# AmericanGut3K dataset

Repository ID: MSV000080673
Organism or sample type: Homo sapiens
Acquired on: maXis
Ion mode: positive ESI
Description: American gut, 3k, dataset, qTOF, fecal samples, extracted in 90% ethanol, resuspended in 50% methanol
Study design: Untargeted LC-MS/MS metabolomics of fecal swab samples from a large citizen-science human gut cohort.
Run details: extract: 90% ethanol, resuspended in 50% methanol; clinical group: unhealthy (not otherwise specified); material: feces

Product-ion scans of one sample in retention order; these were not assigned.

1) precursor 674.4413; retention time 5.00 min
674.4449 [5], 303.2185 [2], 215.1618 [2], 177.1111 [3], 172.1416 [7]
171.1370 [100], 133.0845 [11], 89.0592 [9]

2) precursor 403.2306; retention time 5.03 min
403.2303 [100], 401.2734 [6], 400.6947 [8], 343.1340 [12], 172.1371 [13]
171.1360 [87], 133.0833 [26], 127.1132 [8], 122.0694 [5], 89.0607 [12]

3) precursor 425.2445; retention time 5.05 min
425.2438 [100], 423.2015 [15], 343.8892 [6], 343.1346 [5], 177.1135 [9]
172.1377 [13], 171.1377 [98], 133.0844 [14], 117.0933 [5], 89.0593 [23]

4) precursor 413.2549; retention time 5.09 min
411.2516 [100], 411.2000 [25], 394.9388 [2], 351.1674 [3], 291.1597 [3]
196.0226 [2], 149.1318 [3], 134.0285 [2], 93.0714 [2]

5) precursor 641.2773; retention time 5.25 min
641.2809 [100], 639.2974 [35], 637.3177 [14], 581.2632 [24], 521.2371 [13]
331.1912 [15], 277.2110 [17], 221.1337 [14], 200.1502 [20], 197.1290 [18]

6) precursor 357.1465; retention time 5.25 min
357.1453 [100], 355.2472 [11], 350.2419 [6], 331.1875 [9], 331.1245 [6]
314.1854 [7], 154.9393 [4], 140.0665 [4], 126.1324 [5], 109.1023 [4]

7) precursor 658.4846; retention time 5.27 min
655.3362 [14], 347.1694 [10], 291.2169 [14], 289.2053 [10], 234.1772 [14]
233.1738 [49], 176.1349 [15], 175.1318 [93], 117.0903 [100], 101.0925 [14]

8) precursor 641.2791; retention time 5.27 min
641.2856 [100], 639.3028 [64], 582.2803 [17], 581.2506 [21], 521.2460 [25]
459.2472 [16], 257.1879 [26], 199.1495 [15], 177.1155 [14], 133.0818 [18]

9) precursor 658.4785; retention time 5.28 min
655.3215 [16], 649.8933 [11], 599.4185 [12], 425.3220 [15], 357.1557 [14]
291.2151 [24], 234.1745 [21], 185.1546 [15], 175.1326 [77], 117.0896 [100]

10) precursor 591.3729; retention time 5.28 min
591.3696 [100], 589.3541 [16], 568.2687 [8], 567.3024 [8], 561.2780 [8]
559.0738 [9], 487.2632 [11], 291.1894 [10], 175.1057 [9], 133.0844 [8]

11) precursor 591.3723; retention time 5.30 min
591.3718 [100], 589.3551 [19], 487.3260 [7], 434.2173 [6], 316.7138 [6]
291.1923 [5], 267.1939 [6], 233.1265 [6], 213.1092 [6], 133.0873 [7]

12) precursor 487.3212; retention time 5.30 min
487.3238 [100], 460.2003 [7], 444.1530 [20], 442.1923 [18], 426.1501 [8]
354.3087 [8], 338.0667 [7], 121.1050 [7], 109.0996 [7], 77.0195 [7]

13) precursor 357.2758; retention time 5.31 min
357.2801 [100], 332.1859 [32], 187.1400 [32], 169.1025 [43], 164.1501 [36]
147.1195 [33], 133.1002 [46], 133.0633 [33], 122.1041 [51], 99.0811 [31]

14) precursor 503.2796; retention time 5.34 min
503.2827 [100], 501.2951 [18], 459.5359 [7], 458.1734 [7], 457.2845 [9]
453.3404 [7], 367.2106 [13], 249.2240 [6], 247.1691 [14], 240.1343 [7]

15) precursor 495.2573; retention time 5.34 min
495.2598 [100], 471.1395 [14], 435.2309 [17], 405.1705 [13], 277.0047 [19]
175.1485 [23], 172.9549 [13], 161.1313 [19], 119.0867 [20], 107.0828 [15]

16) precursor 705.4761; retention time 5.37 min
375.2867 [10], 374.2753 [10], 373.2656 [5], 359.2955 [8], 358.2815 [28]
357.2784 [100], 355.2628 [11], 173.1325 [4], 161.1339 [6], 89.0606 [6]

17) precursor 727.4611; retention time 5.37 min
708.4401 [4], 667.2841 [6], 433.2917 [18], 417.2838 [4], 416.2845 [19]
415.2816 [100], 414.2613 [6], 413.8579 [5], 413.2623 [27], 375.2909 [6]

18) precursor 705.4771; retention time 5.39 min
685.3896 [11], 375.2945 [12], 373.2742 [50], 358.2838 [48], 357.2784 [100]
357.1457 [12], 356.2615 [28], 355.2648 [75], 337.2442 [13], 261.1862 [13]

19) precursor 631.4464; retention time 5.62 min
631.4443 [16], 614.4193 [4], 613.4194 [14], 243.1945 [2], 200.1720 [10]
199.1682 [100], 133.0842 [8], 89.0600 [5]

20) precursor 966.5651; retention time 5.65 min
949.5374 [4], 891.6339 [5], 872.5847 [5], 871.5897 [14], 870.5857 [34]
869.5801 [100], 866.6328 [9], 865.6265 [8], 644.0142 [4], 133.0854 [4]

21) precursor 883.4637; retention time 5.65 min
883.4608 [100], 804.5821 [11], 803.5692 [28], 783.5338 [31], 782.5325 [52]
781.5214 [9], 763.5114 [8], 221.1384 [7], 218.0966 [7], 89.0596 [8]

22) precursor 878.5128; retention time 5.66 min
803.5616 [6], 783.5344 [11], 782.5288 [39], 781.5270 [100], 777.5822 [4]
763.5081 [9], 484.2689 [3], 251.0773 [4], 199.1672 [4], 193.0950 [3]

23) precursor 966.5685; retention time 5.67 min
871.5952 [18], 870.5791 [44], 869.5776 [100], 869.4830 [8], 866.3625 [5]
865.6223 [7], 859.0441 [5], 337.3188 [5], 265.1622 [6], 133.0856 [8]

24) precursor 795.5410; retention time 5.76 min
795.5496 [100], 793.5397 [8], 715.5144 [16], 696.4841 [11], 695.4708 [10]
694.4749 [13], 675.4594 [9], 569.2068 [7], 408.2018 [7], 177.1111 [8]

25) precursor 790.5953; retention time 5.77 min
790.5892 [37], 773.5765 [7], 694.4808 [29], 694.3490 [8], 693.4802 [100]
656.8967 [7], 649.8948 [7], 394.4814 [7], 243.1546 [9], 74.9328 [8]

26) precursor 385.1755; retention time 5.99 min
385.1797 [100], 367.1902 [8], 365.3191 [8], 354.0146 [8], 213.0817 [10]
177.0153 [8], 147.1126 [10], 133.0658 [17], 91.0536 [7], 84.0809 [8]

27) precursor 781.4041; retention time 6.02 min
781.4008 [100], 779.4663 [14], 779.3834 [15], 777.4946 [11], 721.3760 [16]
662.3770 [12], 615.3544 [13], 185.1223 [11], 133.0832 [16], 131.0700 [11]

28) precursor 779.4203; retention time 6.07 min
779.4214 [100], 777.4982 [24], 721.3856 [16], 678.4941 [25], 541.3195 [16]
464.2982 [15], 421.2321 [18], 335.0636 [13], 291.1819 [14], 147.1180 [17]

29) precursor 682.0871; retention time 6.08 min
682.0829 [100], 680.4380 [61], 680.0972 [30], 679.4175 [53], 678.4134 [40]
595.3257 [41], 221.1386 [38], 188.0986 [30], 133.0850 [46], 89.0584 [30]

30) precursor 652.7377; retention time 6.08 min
652.7411 [100], 650.7540 [60], 396.7708 [35], 243.1409 [41], 221.1387 [73]
188.1030 [39], 177.1105 [86], 133.0844 [94], 121.0632 [39], 89.0581 [98]

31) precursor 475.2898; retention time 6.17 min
475.2881 [100], 472.7865 [4], 464.2911 [3], 279.1833 [2], 228.2015 [16]
227.2003 [85], 183.1742 [4], 177.1127 [8], 133.0851 [17], 89.0592 [13]

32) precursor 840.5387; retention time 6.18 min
840.5386 [100], 838.5020 [3], 838.0055 [4], 837.5040 [6], 836.5840 [2]
639.3546 [2], 228.2018 [2], 227.2002 [3]

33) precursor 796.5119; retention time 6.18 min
796.5120 [100], 794.9833 [1], 794.4793 [4], 793.9819 [7], 793.4785 [7]
792.5603 [2], 595.3298 [2], 228.2033 [2], 227.1998 [2], 133.0856 [2]

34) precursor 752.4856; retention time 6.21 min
752.4857 [100], 749.9551 [2], 749.4476 [2], 551.3056 [3], 227.2010 [2]

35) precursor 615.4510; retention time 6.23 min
615.4518 [20], 598.4260 [6], 597.4218 [20], 228.2034 [15], 227.1998 [100]
177.1111 [3], 133.0857 [6], 89.0597 [6]

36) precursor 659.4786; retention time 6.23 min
659.4787 [18], 642.4537 [4], 641.4478 [11], 463.2536 [2], 228.2033 [15]
227.1999 [100], 177.1114 [3], 133.0855 [6], 89.0593 [6]

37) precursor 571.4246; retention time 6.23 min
571.4241 [11], 554.3981 [5], 553.3941 [15], 228.2031 [14], 227.1998 [100]
177.1118 [2], 133.0854 [4], 89.0596 [4]

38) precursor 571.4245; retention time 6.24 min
571.4248 [13], 554.3970 [7], 553.3945 [22], 228.2032 [15], 227.1998 [100]
177.1117 [3], 133.0848 [5], 89.0596 [4]

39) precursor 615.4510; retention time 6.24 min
615.4514 [16], 598.4249 [4], 597.4214 [14], 228.2032 [16], 227.1998 [100]
177.1112 [2], 133.0849 [5], 89.0594 [5]

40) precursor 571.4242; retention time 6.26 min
571.4230 [11], 554.3981 [6], 553.3946 [18], 228.2032 [16], 227.1999 [100]
133.0852 [3], 89.0592 [3]

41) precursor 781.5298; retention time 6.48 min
781.5294 [100], 779.4206 [12], 779.3429 [2], 778.5662 [4], 777.6251 [2]
777.5684 [3], 721.3884 [2], 659.4684 [2], 457.3313 [2], 438.1983 [2]

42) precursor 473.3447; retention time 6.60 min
473.3455 [100], 466.6830 [3], 453.3609 [3], 419.2304 [14], 371.1459 [3]
363.1748 [8], 307.1082 [6], 231.2077 [3], 231.1009 [3], 123.1155 [4]

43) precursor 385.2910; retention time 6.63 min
385.2918 [100], 367.3230 [2], 321.0887 [3], 282.2522 [3], 255.1199 [3]
252.2706 [3], 221.2248 [3], 205.1966 [3], 179.1183 [2], 96.0882 [3]

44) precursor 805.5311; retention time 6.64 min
805.5297 [100], 803.9713 [4], 803.5720 [5], 803.4984 [5], 802.5727 [7]
691.4018 [4], 631.3630 [4], 571.1680 [4], 247.2054 [7], 133.0848 [7]

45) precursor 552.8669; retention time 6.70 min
552.8684 [12], 551.3190 [6], 550.3308 [13], 544.8625 [9], 256.2347 [22]
255.2316 [100], 227.1979 [26], 210.1149 [7], 177.1102 [7], 89.0581 [17]

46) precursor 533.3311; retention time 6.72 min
533.3287 [100], 531.3894 [22], 531.3536 [11], 522.8436 [5], 256.2352 [14]
255.2309 [60], 232.1290 [4], 210.1143 [4], 133.0868 [6], 89.0594 [6]

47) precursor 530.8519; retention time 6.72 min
529.3284 [10], 529.2866 [6], 522.8453 [7], 522.3470 [6], 257.2446 [8]
256.2314 [13], 255.2314 [100], 177.1136 [6], 133.0845 [14], 89.0587 [27]

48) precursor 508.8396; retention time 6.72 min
507.2948 [8], 500.8286 [5], 256.2363 [15], 255.2308 [100], 254.1401 [5]
211.2020 [5], 210.1163 [5], 177.1135 [11], 133.0839 [9], 89.0592 [8]

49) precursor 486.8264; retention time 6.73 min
478.8281 [7], 257.2389 [6], 256.2346 [16], 255.2314 [100], 211.2043 [7]
210.1161 [4], 177.1119 [8], 166.0908 [5], 133.0852 [10], 89.0586 [16]

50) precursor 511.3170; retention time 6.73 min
511.3186 [100], 509.3454 [3], 508.8430 [3], 449.2771 [3], 299.2651 [3]
256.2314 [12], 255.2314 [71], 227.1987 [6], 133.0851 [5], 89.0591 [7]

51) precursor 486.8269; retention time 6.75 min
478.3201 [9], 315.2172 [4], 256.2367 [18], 255.2305 [100], 211.2050 [9]
210.1154 [4], 166.0874 [5], 133.0865 [7], 95.0840 [8], 89.0581 [8]

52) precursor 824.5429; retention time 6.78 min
824.5438 [100], 820.5917 [2], 595.3323 [2], 256.2348 [1], 255.2320 [2]

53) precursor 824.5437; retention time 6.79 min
824.5432 [100], 820.5935 [2], 595.3317 [2], 256.2337 [2], 255.2304 [3]

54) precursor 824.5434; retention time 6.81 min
824.5430 [100], 821.5963 [1], 820.5886 [1], 595.3308 [1], 257.2392 [1]
256.2348 [1], 255.2310 [3]

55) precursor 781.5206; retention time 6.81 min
781.5203 [11], 779.5135 [100]

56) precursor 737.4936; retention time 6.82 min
737.4947 [10], 735.4882 [100]

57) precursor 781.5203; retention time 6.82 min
781.5209 [10], 779.5145 [100]

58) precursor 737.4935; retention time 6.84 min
737.4935 [11], 735.4872 [100]

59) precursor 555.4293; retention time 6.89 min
555.4284 [7], 538.4037 [4], 537.3995 [17], 257.2382 [2], 256.2345 [17]
255.2312 [100], 133.0853 [4], 89.0594 [2]

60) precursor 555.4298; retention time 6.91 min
555.4290 [7], 538.4050 [4], 537.4008 [16], 256.2346 [16], 255.2307 [100]
133.0849 [2], 89.0587 [3]

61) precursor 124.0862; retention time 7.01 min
124.0873 [100], 107.0570 [4]

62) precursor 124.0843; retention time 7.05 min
124.0871 [100], 84.0441 [3], 83.0581 [5]

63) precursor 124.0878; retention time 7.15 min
124.0867 [100], 83.0575 [3]

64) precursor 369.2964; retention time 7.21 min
369.2960 [100], 263.2255 [11], 222.8819 [8], 215.1773 [9], 175.1448 [12]
130.0645 [10], 124.0857 [8], 123.0480 [12], 109.1006 [9], 81.0694 [12]

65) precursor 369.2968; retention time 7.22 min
369.2983 [100], 351.9319 [9], 225.1837 [6], 189.1286 [9], 135.0782 [6]
125.1312 [11], 124.1234 [8], 123.1175 [9], 109.0933 [12], 107.0879 [9]

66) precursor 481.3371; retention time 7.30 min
285.2694 [5], 284.2666 [23], 283.2632 [100], 239.2340 [5], 221.1399 [5]
199.1257 [4], 177.1109 [10], 134.0874 [4], 133.0853 [19], 89.0596 [19]

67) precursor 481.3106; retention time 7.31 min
481.3074 [100], 284.2647 [11], 283.2622 [79], 265.1562 [2], 239.2343 [2]
177.1106 [10], 134.0913 [3], 133.0855 [13], 89.0587 [14], 87.0426 [2]

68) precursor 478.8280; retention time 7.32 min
478.8318 [3], 284.2648 [14], 283.2623 [100], 253.9986 [2], 239.2346 [4]
177.1131 [8], 137.1316 [4], 133.0858 [18], 89.0589 [10], 83.0851 [2]

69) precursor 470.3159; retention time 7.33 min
470.3170 [12], 377.2054 [5], 284.2678 [26], 283.2627 [100], 283.2294 [5]
239.2341 [6], 133.0856 [7], 89.0594 [7], 83.0899 [4], 81.0728 [5]

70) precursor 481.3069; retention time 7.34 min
481.3071 [100], 479.3277 [1], 470.3161 [2], 284.2667 [5], 283.2610 [24]
239.2346 [3], 177.1105 [2], 133.0841 [3], 95.0857 [1], 89.0583 [3]

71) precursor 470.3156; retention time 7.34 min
470.3152 [9], 285.2693 [6], 284.2693 [19], 283.2632 [100], 240.2363 [5]
239.2366 [7], 177.1095 [6], 133.0870 [10], 97.1012 [6], 89.0581 [4]

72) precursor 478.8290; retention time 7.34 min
298.6780 [4], 284.2673 [23], 283.2615 [100], 210.1132 [3], 177.1182 [4]
133.0855 [10], 89.0590 [12], 87.0428 [4], 83.0837 [5], 81.0709 [5]

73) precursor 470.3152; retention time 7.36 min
470.3145 [17], 466.5323 [11], 449.3767 [10], 284.2672 [31], 283.2651 [100]
240.2336 [9], 117.0906 [9], 99.0861 [9], 95.0867 [12], 81.0711 [23]

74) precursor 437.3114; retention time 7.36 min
377.2667 [7], 309.1976 [5], 284.2649 [23], 283.2628 [100], 219.1279 [6]
177.1108 [16], 133.0845 [20], 98.9838 [29], 89.0584 [9], 83.0852 [6]

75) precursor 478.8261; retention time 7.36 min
475.7918 [12], 394.1860 [10], 364.9373 [10], 351.1980 [14], 308.1166 [10]
284.2644 [13], 283.2626 [100], 240.1107 [10], 89.0619 [22], 86.0942 [9]

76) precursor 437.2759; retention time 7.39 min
437.2794 [100], 434.7735 [5], 377.2603 [9], 283.2677 [19], 283.1156 [6]
267.1689 [9], 239.2357 [6], 183.0762 [5], 98.9825 [38], 89.0582 [9]

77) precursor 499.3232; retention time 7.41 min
499.3259 [100], 443.2680 [6], 280.2798 [4], 261.2495 [5], 232.1272 [5]
205.2030 [6], 168.1019 [4], 163.1446 [5], 144.0866 [5], 133.0900 [4]

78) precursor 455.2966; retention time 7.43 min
455.2969 [100], 453.5149 [7], 453.3810 [8], 453.3193 [7], 369.1206 [7]
367.2694 [13], 244.2814 [11], 227.1985 [8], 135.9944 [8], 129.0662 [11]

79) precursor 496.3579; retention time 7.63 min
494.5633 [100], 365.2115 [17], 263.2365 [29], 261.2055 [18], 245.2239 [16]
199.1238 [28], 166.0841 [17], 133.0836 [33], 97.1020 [23], 89.0576 [28]

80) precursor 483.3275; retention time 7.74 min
483.3303 [100], 481.5526 [8], 481.3485 [62], 480.5410 [11], 471.8432 [5]
449.3776 [5], 227.1986 [8], 175.1293 [5], 162.9011 [6], 101.0728 [5]

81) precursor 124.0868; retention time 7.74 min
124.0853 [100], 83.0604 [11]

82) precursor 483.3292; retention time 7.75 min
483.3302 [91], 481.3524 [100], 480.5407 [9], 355.9943 [8], 298.1636 [8]
280.2494 [7], 213.1628 [7], 177.1084 [10], 162.9137 [10], 135.1218 [10]

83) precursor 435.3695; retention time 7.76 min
415.3646 [5], 292.2647 [5], 222.1250 [6], 207.1657 [6], 178.9977 [6]
163.0813 [5], 100.9898 [4], 98.9832 [100], 95.0848 [5], 82.0717 [5]

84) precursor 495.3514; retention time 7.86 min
441.2582 [2], 312.2977 [24], 311.2940 [100], 221.1367 [5], 199.1260 [6]
177.1125 [14], 175.0977 [2], 155.0999 [3], 133.0851 [28], 89.0592 [22]

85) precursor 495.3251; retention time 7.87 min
495.3221 [100], 313.3032 [2], 312.2971 [17], 311.2936 [86], 221.1403 [3]
199.1247 [3], 177.1108 [9], 133.0843 [22], 89.0600 [19], 87.0441 [3]

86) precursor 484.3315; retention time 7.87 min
481.5537 [7], 351.2012 [9], 313.2949 [9], 312.2945 [33], 311.2941 [100]
267.2630 [15], 249.2563 [8], 166.0937 [8], 133.0854 [7], 95.0843 [7]

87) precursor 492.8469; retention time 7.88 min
362.2280 [2], 312.2979 [20], 311.2942 [100], 221.1350 [3], 177.1102 [12]
133.0843 [23], 124.0815 [3], 95.0825 [3], 89.0585 [11], 80.0558 [5]

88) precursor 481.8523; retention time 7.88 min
479.2967 [4], 421.2379 [4], 312.2983 [21], 311.2930 [100], 267.2668 [5]
231.1925 [4], 144.0786 [5], 133.0851 [7], 95.0854 [5], 89.0595 [18]

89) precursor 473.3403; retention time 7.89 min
313.2983 [5], 312.2960 [19], 311.2937 [100], 221.1368 [6], 177.1098 [22]
146.0933 [4], 133.0830 [28], 117.0920 [4], 89.0596 [23], 87.0451 [7]

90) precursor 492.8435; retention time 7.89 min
416.9096 [6], 312.2985 [31], 311.2937 [100], 267.2726 [6], 221.1344 [9]
146.0897 [5], 133.0798 [7], 89.0606 [7], 87.0402 [7], 83.0858 [6]

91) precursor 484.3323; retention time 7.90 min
481.3410 [8], 421.2371 [6], 312.2971 [19], 311.2944 [100], 267.2679 [9]
221.1265 [7], 188.1030 [6], 166.0918 [8], 133.0828 [8], 89.0581 [6]

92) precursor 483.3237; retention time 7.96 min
481.5442 [40], 481.3399 [29], 480.5538 [100], 480.3685 [41], 432.7573 [33]
209.1178 [32], 167.0935 [23], 88.0455 [78], 87.0429 [35]

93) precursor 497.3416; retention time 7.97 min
497.3465 [100], 495.5706 [10], 494.5638 [29], 494.4304 [3], 199.1208 [2]
139.1511 [2], 130.0555 [3], 111.1193 [2], 87.0414 [2], 85.1038 [3]

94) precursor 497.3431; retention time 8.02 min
497.3445 [100], 495.5629 [6], 495.3432 [1], 495.3170 [2], 494.5634 [17]
440.3573 [1], 410.4603 [1], 312.2918 [1], 311.3210 [1], 311.2959 [2]

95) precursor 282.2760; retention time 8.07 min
282.2795 [100], 240.2672 [6], 190.8712 [5], 178.1161 [7], 135.1144 [7]
123.1154 [7], 119.0699 [12], 89.0607 [8], 87.0446 [10], 85.0897 [5]

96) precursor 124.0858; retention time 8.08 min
124.0858 [100], 83.0604 [3]

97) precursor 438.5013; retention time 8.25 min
438.5043 [100], 408.3562 [5], 388.3218 [4], 303.8000 [4], 289.8764 [4]
182.1550 [4], 173.1409 [4], 116.9819 [4], 109.1061 [4], 98.9838 [34]

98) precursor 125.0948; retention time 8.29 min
107.0563 [35], 83.0597 [100]

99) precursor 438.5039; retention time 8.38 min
438.5051 [100], 324.0865 [4], 270.3153 [3], 267.1685 [3], 255.2242 [3]
153.0901 [3], 123.1182 [3], 111.1072 [4], 98.9829 [48], 89.0609 [3]

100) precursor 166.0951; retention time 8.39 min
166.0971 [100], 150.0670 [7], 132.8222 [5], 125.0947 [4], 124.0854 [25]
85.0380 [5]

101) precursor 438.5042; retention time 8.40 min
438.5047 [100], 376.2947 [3], 332.0332 [2], 325.1053 [2], 240.8872 [4]
199.1744 [3], 155.1004 [4], 116.9916 [8], 98.9825 [31], 97.1008 [2]

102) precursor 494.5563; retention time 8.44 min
492.5375 [60], 485.4137 [100], 474.3009 [52], 456.0255 [79], 268.1763 [45]
240.2724 [71], 209.1556 [50], 144.0724 [62], 98.9820 [52], 87.0437 [57]

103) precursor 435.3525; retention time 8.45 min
435.3590 [4], 433.3312 [3], 349.3565 [4], 301.8151 [3], 267.1630 [3]
136.0909 [4], 129.0536 [3], 116.9946 [10], 113.1326 [3], 98.9835 [100]

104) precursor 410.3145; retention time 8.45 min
408.3412 [73], 393.3584 [70], 213.1661 [82], 203.1034 [64], 189.0876 [91]
186.2194 [76], 184.0615 [100], 145.0975 [73], 138.0627 [64], 79.1060 [67]

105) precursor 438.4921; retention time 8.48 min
394.2730 [17], 340.3846 [14], 310.3199 [11], 304.0637 [10], 270.3138 [11]
191.1805 [9], 158.1261 [15], 143.0851 [13], 98.9842 [100], 87.0426 [11]

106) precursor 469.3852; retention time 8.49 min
469.3855 [100], 467.8068 [2], 467.5403 [24], 467.3279 [7], 466.8407 [2]
466.5363 [36], 466.4889 [2], 466.1530 [2], 450.4412 [2], 409.6963 [2]

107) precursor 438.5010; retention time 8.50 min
438.4998 [100], 367.2017 [3], 364.3354 [3], 274.1423 [4], 268.1696 [3]
207.2105 [3], 206.1077 [3], 201.9603 [3], 117.0010 [3], 98.9846 [23]

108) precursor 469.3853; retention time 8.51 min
469.3849 [100], 467.5409 [11], 467.3361 [13], 467.2522 [2], 467.2160 [1]
466.5340 [23], 250.2564 [2], 200.1983 [1], 183.1055 [1], 135.8460 [1]

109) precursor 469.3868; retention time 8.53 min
469.3871 [100], 467.5420 [58], 467.3824 [4], 467.3264 [23], 466.5312 [69]
211.0496 [4], 128.0981 [4], 107.0878 [6], 95.0895 [4], 85.1013 [4]

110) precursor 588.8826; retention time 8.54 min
588.8860 [54], 586.4094 [14], 586.0499 [14], 585.9009 [12], 228.2022 [28]
227.2002 [100], 133.0872 [22], 117.0909 [23], 115.0742 [10], 87.0451 [10]

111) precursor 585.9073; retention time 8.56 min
582.4064 [15], 558.0185 [36], 265.1666 [14], 255.2338 [17], 228.2023 [47]
227.2016 [100], 165.0646 [21], 117.0900 [20], 117.0709 [14], 111.1188 [17]

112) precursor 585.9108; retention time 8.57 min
585.9094 [33], 583.4279 [22], 582.3373 [20], 345.3691 [20], 284.2475 [17]
255.2278 [20], 227.2003 [100], 185.1193 [17], 117.0898 [21], 115.1226 [17]

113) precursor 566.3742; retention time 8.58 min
566.3718 [100], 563.3699 [8], 327.3408 [5], 311.3091 [6], 310.3097 [15]
282.2823 [11], 280.2636 [5], 228.2051 [7], 227.2003 [34], 118.0944 [5]

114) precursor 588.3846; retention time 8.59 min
588.3862 [100], 586.4262 [10], 586.0481 [9], 233.1712 [6], 227.1986 [44]
199.1687 [5], 175.1321 [9], 173.1521 [15], 117.0902 [8], 115.1117 [10]

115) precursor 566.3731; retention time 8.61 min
566.3721 [100], 564.3876 [5], 563.8948 [8], 555.4542 [4], 543.3620 [4]
311.2826 [4], 310.3067 [6], 282.2779 [11], 227.2015 [17], 199.1671 [4]

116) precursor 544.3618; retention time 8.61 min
544.3591 [98], 541.5367 [16], 541.3693 [9], 524.4625 [8], 244.1608 [15]
227.1992 [100], 186.1237 [9], 175.1428 [11], 117.0924 [21], 87.0447 [8]

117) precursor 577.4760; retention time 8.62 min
577.4822 [13], 575.3833 [25], 561.4901 [11], 559.4739 [36], 558.4533 [15]
557.4573 [26], 405.3740 [11], 389.3417 [12], 340.3274 [43], 339.3250 [100]

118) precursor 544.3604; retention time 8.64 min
544.3602 [100], 541.5308 [6], 525.3413 [7], 517.8791 [6], 330.1663 [6]
232.1306 [6], 227.2029 [12], 199.1723 [8], 186.1239 [14], 115.0706 [6]
